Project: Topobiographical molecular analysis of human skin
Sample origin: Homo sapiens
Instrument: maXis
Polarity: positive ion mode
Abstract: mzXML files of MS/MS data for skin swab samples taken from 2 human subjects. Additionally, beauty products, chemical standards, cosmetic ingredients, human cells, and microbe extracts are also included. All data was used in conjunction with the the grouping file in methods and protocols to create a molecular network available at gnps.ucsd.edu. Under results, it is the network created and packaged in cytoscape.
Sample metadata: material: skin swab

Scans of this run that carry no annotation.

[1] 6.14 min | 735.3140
735.3084 100
411.1734 14
332.2169 12
331.2155 40
313.2035 34
287.1886 42
269.1772 28
261.1746 32
243.1630 45
225.1516 31

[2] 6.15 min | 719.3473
395.1966 3
382.1175 7
381.1096 59
367.1350 6
366.1405 33
365.1354 100
247.0309 3
227.0117 4
165.0926 3
163.0746 4

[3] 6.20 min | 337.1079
337.1049 100
335.2635 7
335.1212 11
316.1352 5
305.2460 6
289.1940 5
279.1846 5
250.1062 5
188.0054 5
157.1254 4

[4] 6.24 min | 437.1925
437.1878 88
422.2248 13
421.2202 73
358.2439 11
357.2380 27
342.2665 49
341.2668 100
337.2032 11
243.1670 21
225.1546 14

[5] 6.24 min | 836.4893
761.4714 6
755.4640 9
443.2048 11
437.1875 14
422.2233 21
421.2229 73
375.2396 7
342.2692 16
341.2663 100
336.3098 6

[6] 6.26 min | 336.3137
321.2502 40
319.2818 92
291.1958 49
289.1365 27
223.1663 27
221.1510 27
169.1048 29
167.0631 29
151.0997 100
117.0672 28

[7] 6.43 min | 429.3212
429.3162 100
427.3459 7
411.3124 8
325.3315 9
324.3271 29
291.1823 6
283.1863 6
273.1744 6
253.1278 7
241.1132 7

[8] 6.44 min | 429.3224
429.3171 100
427.3794 3
427.2868 6
325.3303 3
324.3226 7
254.2649 3
232.1243 3
215.1979 5
197.1885 4
105.0683 5

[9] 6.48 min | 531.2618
531.2568 100
529.3549 6
428.7812 3
427.3011 5
411.3018 3
363.2498 3
341.2647 3
283.1796 4
233.0716 4
142.9376 12

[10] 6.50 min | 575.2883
575.2833 100
495.3291 3
471.3275 2
455.3351 4
265.0996 2
239.0852 4
195.0605 3
163.0746 2
149.0577 2
142.9381 6

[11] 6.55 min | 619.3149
619.3096 100
539.3602 2
515.3558 2
500.3624 2
499.3603 11
321.2377 2
319.2238 2
265.1000 2
239.0882 4
142.9389 3

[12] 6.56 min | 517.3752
517.3707 100
514.3575 5
498.3907 4
265.1412 5
254.1413 4
177.1138 5
175.1149 4
166.0869 6
133.0867 5
110.1087 4

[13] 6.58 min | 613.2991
597.4620 79
533.3434 98
401.2589 56
313.2016 65
277.0927 59
269.1755 63
251.0787 71
233.0696 100
189.0438 86
145.0173 59

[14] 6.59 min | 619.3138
619.3078 100
540.4207 14
539.4133 46
515.3528 9
500.3612 6
499.3604 15
371.2264 7
337.1063 6
239.0865 6
177.1115 10

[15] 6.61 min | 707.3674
707.3622 100
704.5404 3
627.4716 4
607.4271 11
606.4286 11
605.4208 6
588.4136 10
587.4132 27
365.1337 6
309.1278 4

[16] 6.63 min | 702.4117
685.5032 3
607.4260 8
606.4267 31
605.4227 100
587.4136 3
233.0700 3

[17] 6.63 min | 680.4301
605.4205 20
602.4726 8
601.4686 40
600.4667 100
584.4435 6
583.4390 22
366.1349 8
365.1344 14
337.1054 8
253.1456 4

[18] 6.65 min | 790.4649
773.5633 3
696.4826 2
695.4774 8
694.4781 28
693.4750 100
690.5234 5
689.5198 6
675.4625 4
145.0160 2
133.0842 2

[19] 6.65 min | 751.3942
751.3850 100
748.5674 19
747.5712 12
671.4963 13
651.4584 16
650.4496 28
649.4426 13
632.4421 12
631.4412 34
543.3777 5

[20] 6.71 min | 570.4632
570.4568 100
554.4367 13
553.4285 50
372.2279 5
371.2273 21
310.1922 5
309.1841 5
221.1327 5
177.1115 11
133.0845 11

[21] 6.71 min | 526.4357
526.4311 80
510.4083 32
509.4036 100
328.2031 13
327.1992 54
315.2871 9
265.1667 9
221.1368 12
134.0888 12
133.0865 11

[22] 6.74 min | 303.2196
301.2928 22
301.1379 11
284.2638 8
201.1490 13
157.1056 6
146.0880 21
145.0859 100
125.0962 7
109.1012 6
107.0698 11

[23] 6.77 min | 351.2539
351.2493 100
349.2480 8
348.7402 6
333.2983 12
293.1743 5
183.2070 5
152.0992 5
151.0961 38
133.0865 5
113.1317 4

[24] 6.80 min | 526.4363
526.4290 100
524.2198 11
523.2261 11
511.4032 11
510.4053 30
509.4037 90
327.2004 54
183.2063 8
177.1113 20
133.0863 19

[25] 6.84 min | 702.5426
702.5324 100
686.5131 5
685.5081 17
503.2964 5
365.1366 5
343.1531 3
315.2886 4
281.2425 8
135.1007 5
133.0853 6

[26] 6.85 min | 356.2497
332.3031 52
293.2155 48
275.2689 36
221.1985 43
207.2083 43
197.2226 48
178.1089 37
158.9979 40
137.1236 42
105.0325 100

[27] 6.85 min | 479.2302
479.2275 29
477.3208 26
466.3865 25
465.3793 82
399.3046 15
283.1733 100
241.2184 12
223.2015 14
177.1146 19
133.0858 20

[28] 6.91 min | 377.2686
377.2657 100
375.2626 4
281.2452 6
195.1247 15
177.1128 3
149.1026 2
133.0880 6
131.0854 3
120.0801 4
93.0666 2

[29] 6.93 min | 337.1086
337.1038 100
335.2563 6
277.0730 3
260.1677 3
207.1375 3
193.1227 12
145.0802 2
123.1180 3
123.0460 2
105.0704 3

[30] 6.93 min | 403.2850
403.2816 100
401.3184 21
400.3104 36
323.1528 12
303.1768 7
282.2443 7
281.2426 13
275.2063 6
261.2497 6
123.1158 7

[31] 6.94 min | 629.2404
629.2377 100
583.4086 6
446.3509 6
349.2846 6
348.2919 6
261.1063 8
256.2517 5
163.0759 5
141.1113 9
105.0314 7

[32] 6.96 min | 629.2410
629.2350 100
627.3932 3
593.4210 4
431.3778 4
348.2914 3
338.1058 4
337.0912 4
261.1101 7
105.0340 4
96.0889 4

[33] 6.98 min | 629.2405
629.2337 100
507.1959 4
432.3893 4
413.3824 5
261.1116 7
221.1105 4
164.0789 5
163.0746 6
157.1004 5
133.1019 4

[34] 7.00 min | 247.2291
247.2257 25
230.2224 13
229.2157 100
191.1826 7
167.1762 8
165.1309 7
163.1438 6
153.1282 7
117.0908 9
107.0464 7

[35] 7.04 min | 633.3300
633.3224 100
631.4142 17
631.2371 17
630.2369 66
514.3841 24
513.3734 24
337.1386 17
337.1012 33
243.1115 18
133.0859 16

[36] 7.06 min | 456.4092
456.4030 100
454.2993 9
419.2414 8
417.1042 7
416.0596 8
362.2094 7
334.1541 9
171.1069 7
165.0875 7
129.0680 7

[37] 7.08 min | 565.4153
565.4105 100
563.3895 13
562.4839 13
559.3731 14
557.8811 11
557.3991 32
556.8966 15
317.7035 8
133.0849 11
117.0910 13

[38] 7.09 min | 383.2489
381.3499 14
381.1847 8
366.4186 6
363.3193 7
303.2860 21
296.1415 7
207.1740 8
187.0281 20
138.9950 6
107.0707 100

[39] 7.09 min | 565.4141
565.4105 100
562.3279 13
557.8982 17
557.4017 16
556.9001 39
548.3615 13
515.3890 13
510.0148 13
412.2036 13
197.2305 14

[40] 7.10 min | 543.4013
543.3981 100
541.3822 9
540.3754 8
537.8643 11
535.8922 10
535.3846 24
534.8843 23
329.2961 7
265.1920 8
252.1641 11

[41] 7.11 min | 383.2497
381.1833 14
368.3870 12
362.7567 10
362.2629 12
303.2867 20
187.0242 14
137.1306 12
108.0731 9
107.0705 100
101.9550 9

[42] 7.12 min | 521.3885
521.3843 100
519.3561 13
515.3454 14
513.8683 24
513.3743 28
512.8720 47
415.2549 12
177.1134 11
133.0863 14
109.1053 11

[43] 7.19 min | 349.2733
349.2721 96
347.2596 31
314.2757 44
313.2723 100
305.2425 13
257.2474 14
240.2414 16
239.2361 100
217.0423 17
95.0857 16

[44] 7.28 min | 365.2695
365.2649 100
363.2496 5
347.3138 7
322.2490 3
319.1347 3
243.0993 3
225.2654 3
164.0798 4
152.1064 3
151.1001 7

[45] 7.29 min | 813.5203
795.3951 3
485.2796 4
474.2353 3
473.2376 12
472.2397 31
471.2366 100
391.2794 4
369.2985 5
365.1253 3
142.9408 11

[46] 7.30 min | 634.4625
634.4551 100
630.5007 9
613.4556 9
550.3564 15
455.3423 10
413.3182 9
349.1968 9
337.1040 15
317.2015 9
270.2868 10

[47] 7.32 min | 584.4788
584.4713 100
568.4477 24
567.4465 66
371.2272 10
329.3029 6
285.2784 10
265.1617 6
221.1403 5
177.1119 9
133.0848 10

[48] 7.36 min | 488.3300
485.2839 5
409.3729 3
408.3692 10
394.3483 4
393.3473 8
392.3446 25
391.3412 100
195.1234 10
177.1091 3
133.0875 4

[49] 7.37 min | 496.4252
496.4196 22
481.4020 7
480.3964 38
479.3940 100
414.3270 26
413.3242 54
285.2786 10
283.1739 20
177.1112 9
133.0865 13

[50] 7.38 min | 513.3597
513.3527 100
511.3347 20
455.3164 23
431.3080 14
398.2774 25
397.2718 49
391.2738 13
376.2765 24
311.2560 14
142.9390 19

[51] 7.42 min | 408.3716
394.3354 17
392.3437 41
391.3394 100
325.1682 16
251.0399 24
241.2428 11
196.1275 18
195.1228 42
188.9936 12
133.0845 36

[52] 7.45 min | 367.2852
367.2808 31
365.2669 7
365.1351 100
325.1617 3
199.0246 3

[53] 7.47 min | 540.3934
540.3882 19
537.3647 4
519.4761 4
459.3579 9
458.3524 32
457.3483 100
306.1899 6
269.2509 6
251.2344 8
233.2224 4

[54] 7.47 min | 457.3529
457.3491 100
455.3426 8
455.3150 7
423.3474 6
423.3218 5
329.1561 6
273.0979 10
217.0380 7
199.0226 10
137.1316 5

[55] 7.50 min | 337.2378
337.2344 100
335.2507 5
319.1926 2
294.0802 1
257.2411 1
239.0549 2
203.0133 1
149.1316 1
147.1181 1
123.0164 1

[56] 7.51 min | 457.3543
457.3485 100
455.3349 6
455.2815 17
439.3473 6
421.3363 6
387.2442 6
329.1642 7
201.1675 5
199.0245 8
156.1025 5

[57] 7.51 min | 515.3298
513.3320 22
512.3378 9
455.3070 10
436.3684 23
435.3648 100
397.2762 7
347.3069 8
239.1458 12
133.0857 8
113.1357 6

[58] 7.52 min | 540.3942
540.3870 55
537.3753 15
458.3553 63
457.3481 100
269.2463 30
252.2416 17
251.2345 30
233.2259 14
139.0738 15
137.1288 15

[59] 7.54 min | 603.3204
603.3144 100
523.3544 1
499.3601 1
484.3657 1
483.3657 5
347.2554 1
265.1017 1
239.0851 2
151.0310 1
142.9379 3

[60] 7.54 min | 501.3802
501.3747 100
499.3700 14
498.3566 3
469.3507 3
441.3687 4
439.3520 3
309.2767 3
245.1395 3
227.1290 4
119.0832 3

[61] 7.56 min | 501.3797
501.3767 100
499.3753 15
499.3004 5
498.3621 11
299.2585 5
227.1274 5
191.1805 5
189.1651 7
175.1442 7
105.0716 6

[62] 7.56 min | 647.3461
647.3416 100
567.3824 3
528.3948 7
527.3939 23
347.2556 3
337.1029 3
265.1013 3
239.0862 7
195.0646 3
142.9389 4

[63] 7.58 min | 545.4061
545.3987 100
543.3737 13
524.4489 5
403.8051 5
311.1480 15
243.1725 6
224.1060 5
155.0956 5
149.0618 5
123.0403 24

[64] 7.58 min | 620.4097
618.4485 3
545.4015 28
542.4527 9
541.4474 34
540.4457 100
524.4195 10
523.4189 48
327.2023 3
221.1301 3
133.0844 5

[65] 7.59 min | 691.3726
691.3656 100
590.4303 5
573.4181 2
572.4213 11
571.4174 29
366.1373 2
337.1061 3
265.1013 3
239.0846 5
151.0330 2

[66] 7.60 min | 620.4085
617.4300 6
570.8740 4
545.4015 34
542.4543 8
541.4490 29
540.4474 100
524.4271 12
523.4183 29
453.7485 4
133.0863 4

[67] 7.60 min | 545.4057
545.4011 100
543.3641 14
542.3892 7
525.3282 8
509.3651 9
292.1944 8
292.1570 8
283.2065 7
202.0570 8
141.0514 8

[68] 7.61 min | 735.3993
735.3933 100
635.4614 10
634.4564 6
633.4579 5
616.4502 11
615.4476 23
571.4223 3
283.1127 5
265.1032 3
239.0860 3

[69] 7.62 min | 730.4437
635.4598 8
634.4568 46
633.4545 100
615.4458 5

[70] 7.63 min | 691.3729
691.3650 100
612.4811 4
611.4732 7
591.4373 4
590.4357 5
587.4183 4
573.4271 6
572.4214 10
571.4157 25
142.9356 4

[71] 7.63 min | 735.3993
735.3915 100
655.4972 5
636.4615 4
635.4581 5
634.4587 9
633.4567 4
616.4486 15
615.4434 27
379.3187 3
239.0835 4

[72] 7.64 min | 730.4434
727.5164 2
650.4161 2
635.4616 9
634.4537 39
633.4543 100
629.5067 2
615.4422 7
233.0681 3

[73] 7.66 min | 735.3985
735.3939 100
655.5001 7
635.4550 10
634.4576 10
633.4562 7
616.4424 12
615.4418 34
477.3324 4
287.1478 6
283.1131 5

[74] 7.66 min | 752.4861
750.5201 9
749.4948 9
677.4710 22
674.5253 13
673.5266 64
672.5253 100
655.5026 18
349.1595 7
225.1161 7
147.1181 7

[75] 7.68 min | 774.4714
680.4876 4
679.4830 11
678.4792 40
677.4801 100
672.5187 3
659.4669 5
403.2829 3
337.1075 5
290.1552 3
239.0858 4

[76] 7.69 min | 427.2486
427.2451 100
425.3273 23
412.3690 10
406.7955 10
392.3560 12
369.4124 10
308.2635 10
297.7233 10
295.2296 10
187.0933 10

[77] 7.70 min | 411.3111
411.3062 100
335.3037 9
283.2523 8
227.1985 18
191.1104 14
159.1150 8
158.1090 9
149.0609 16
145.0994 8
142.0805 8

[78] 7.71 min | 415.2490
413.2576 54
379.3164 61
339.2965 87
322.1564 52
317.3040 59
295.2592 54
155.0115 54
154.0969 52
113.1084 54
107.0679 100

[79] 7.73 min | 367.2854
367.2806 37
365.2995 6
365.2635 2
365.1358 100
305.2471 3
243.1007 6
195.1443 2
123.0859 3

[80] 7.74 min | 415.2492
415.2440 100
413.3826 11
399.3091 17
397.3202 11
381.2991 14
317.3063 17
239.2348 12
187.0255 13
143.0680 26
125.0599 17

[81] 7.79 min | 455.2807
455.2754 100
453.3402 10
453.2585 8
421.3424 8
317.2497 7
173.1285 6
126.0653 6
123.1149 6
111.0809 6
107.0813 7

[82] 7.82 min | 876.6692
876.6612 100
591.4515 8
497.3516 11
497.2921 8
481.3612 9
467.3420 8
445.4089 10
420.2067 8
415.1636 8
177.0859 8

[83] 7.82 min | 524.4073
522.3495 38
521.3441 100
510.7105 29
507.4255 35
507.3630 29
479.3967 64
211.1670 39
198.1304 29
133.0952 42
95.0877 29

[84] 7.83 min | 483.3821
483.3771 100
481.3632 95
481.2873 12
480.3441 10
451.3710 13
362.6673 9
321.2003 10
297.1709 10
265.2532 9
233.1857 11

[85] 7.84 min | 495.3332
495.3275 100
493.3413 5
492.3343 6
477.3482 4
438.3159 5
429.2629 4
421.2330 4
283.2531 4
251.0450 5
144.1069 4

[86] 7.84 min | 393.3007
393.2967 100
391.2780 38
377.3229 3
353.2840 3
317.3560 2
311.2890 2
225.8775 2
121.1052 3
111.0768 3
94.0396 2

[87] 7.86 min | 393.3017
391.3171 70
391.2791 100
345.2277 41
327.2227 44
309.2087 39
221.1569 30
195.1248 30
159.1306 28
111.1166 29
105.0724 60

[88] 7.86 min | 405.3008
405.2970 98
403.2816 100
403.1898 2
402.9623 2
385.3138 3
365.1360 3
303.2236 4
286.2630 2
261.2816 2

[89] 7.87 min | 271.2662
271.2627 100
235.2401 18
234.2271 17
209.1932 23
179.1777 15
137.1289 17
131.1059 21
123.1162 17
117.0914 23
109.1015 27

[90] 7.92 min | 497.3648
497.3625 80
494.2980 14
477.3811 14
451.3753 12
439.3191 28
382.2787 44
381.2754 100
318.2317 12
206.1219 12
177.1097 13

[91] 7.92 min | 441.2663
441.2621 100
439.3164 11
423.3640 7
423.3149 11
362.3289 7
361.3345 14
323.2544 8
297.2758 14
151.0978 32
133.0849 7

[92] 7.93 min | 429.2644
429.2593 100
427.3543 8
427.2909 11
414.3831 11
413.3771 47
395.3661 22
304.2429 7
235.1971 9
177.1309 8
121.1017 9

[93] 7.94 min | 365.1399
365.1355 100
265.1496 2
238.1245 2
227.2010 2
219.2243 2
189.1714 2
165.0772 2
159.1131 2
150.9779 2
149.0241 3

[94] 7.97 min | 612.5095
612.5047 100
597.4819 7
596.4810 25
595.4760 47
371.2241 7
357.3337 6
313.3085 10
221.1391 6
177.1120 10
133.0847 6

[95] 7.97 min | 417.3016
417.2968 100
415.2757 3
402.3482 2
399.3259 2
340.2115 2
255.2362 2
253.2158 9
149.0594 13
109.1053 2
105.0323 3

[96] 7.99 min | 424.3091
422.3326 9
242.2159 9
241.2149 100
183.1354 7
169.7960 7
150.0618 10
149.0600 86
106.0387 7
105.0346 17
74.9484 8

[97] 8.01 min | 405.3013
405.2975 100
402.3134 4
365.1939 6
365.1393 4
310.2798 8
309.2800 8
241.2193 18
187.1532 4
149.0595 11
133.0982 5

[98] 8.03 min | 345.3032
255.2334 7
249.2706 4
228.2024 21
227.1999 100
164.0771 7
163.1288 4
163.0745 18
141.0892 4
109.0991 5
105.0329 16

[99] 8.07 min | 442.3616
442.3575 100
352.3251 12
325.2766 18
279.2319 22
277.2252 19
243.2050 16
235.2094 13
190.1792 13
149.0586 39
135.1122 16

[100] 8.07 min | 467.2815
467.2767 100
465.3634 6
464.3420 3
432.4661 2
370.1695 2
339.2073 2
135.0059 3
105.0704 2
105.0337 2
96.0870 2

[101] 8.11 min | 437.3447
437.3413 100
377.2845 4
263.2321 3
241.1557 3
203.1438 3
183.1299 4
173.1312 4
141.0897 6
133.1011 3
121.1003 4

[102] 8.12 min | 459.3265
459.3225 100
441.3794 12
424.3829 8
423.3603 11
325.2779 14
279.2284 18
251.2113 9
192.1862 8
146.1061 13
107.0849 13

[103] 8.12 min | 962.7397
962.7352 100
959.6315 7
958.7301 8
573.3137 10
507.3617 8
506.3515 7
505.3530 13
471.3657 14
231.1947 7
223.1248 6

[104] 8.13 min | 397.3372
380.3224 43
379.3208 100
238.2190 18
237.2198 64
220.2127 17
219.2108 40
143.1043 20
125.0967 36
123.1172 17
121.1018 25

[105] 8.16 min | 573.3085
573.3017 100
571.3885 7
521.4658 7
496.4278 7
453.3567 9
449.3160 8
277.1456 8
179.1185 7
153.1258 8
141.1127 10

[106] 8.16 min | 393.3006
393.2955 100
391.2065 6
377.3501 5
373.2438 5
311.2786 6
254.2141 5
206.9792 5
131.0863 5
126.9757 4
106.0407 5

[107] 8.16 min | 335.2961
299.2709 27
239.1504 29
223.1693 27
195.1478 32
151.1001 34
151.0659 54
150.0634 55
149.0619 100
111.0789 32
105.0324 27

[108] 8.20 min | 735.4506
733.5310 7
483.2740 7
395.3026 12
394.3002 32
393.2966 100
367.1440 7
366.1370 22
365.1364 84
337.0949 10
255.8686 8

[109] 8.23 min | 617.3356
617.3293 100
615.4563 4
513.3776 4
498.3817 5
497.3770 11
493.3416 4
449.3195 4
265.0986 4
239.0828 5
142.9388 5

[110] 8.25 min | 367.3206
367.3180 35
365.3065 7
365.1349 100
345.9641 2
319.3073 3
243.1043 5
179.1824 2
165.1615 2
163.1540 3
126.0386 2

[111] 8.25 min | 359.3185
333.3075 4
269.2470 6
242.2174 16
241.2171 42
179.1821 4
164.0791 16
163.0748 100
136.9559 4
105.0723 4
105.0342 53

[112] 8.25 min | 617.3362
617.3298 100
615.4648 9
609.9178 8
607.9568 9
606.9417 11
497.3782 10
472.2854 7
221.1369 8
221.0788 6
142.9366 6

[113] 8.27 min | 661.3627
661.3563 100
581.4021 4
558.4128 5
542.4133 9
541.4052 25
362.2772 4
265.1043 5
264.2437 5
239.0880 5
142.9390 5

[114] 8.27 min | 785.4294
783.5929 4
691.4860 6
686.5502 4
445.2787 4
444.2798 22
443.2751 60
405.2925 5
367.1374 6
366.1357 28
365.1352 100

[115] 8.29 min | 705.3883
705.3830 100
586.4352 14
585.4301 20
541.3948 5
497.3866 4
366.1428 6
365.1336 43
239.0920 5
178.1140 4
151.0344 5

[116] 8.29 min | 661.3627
661.3564 100
542.4133 8
541.4034 22
527.3992 8
265.1010 13
257.8731 7
233.1718 8
214.1548 8
149.9657 7
142.9392 8

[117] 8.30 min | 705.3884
705.3826 100
702.5035 3
601.4280 4
587.4387 3
586.4359 6
585.4307 25
497.3777 3
366.1347 4
365.1350 24
265.0973 5

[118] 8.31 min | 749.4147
749.4083 100
743.0396 4
645.4569 5
630.4639 14
629.4593 27
585.4440 5
541.4163 4
283.1149 5
239.0856 6
173.1533 4
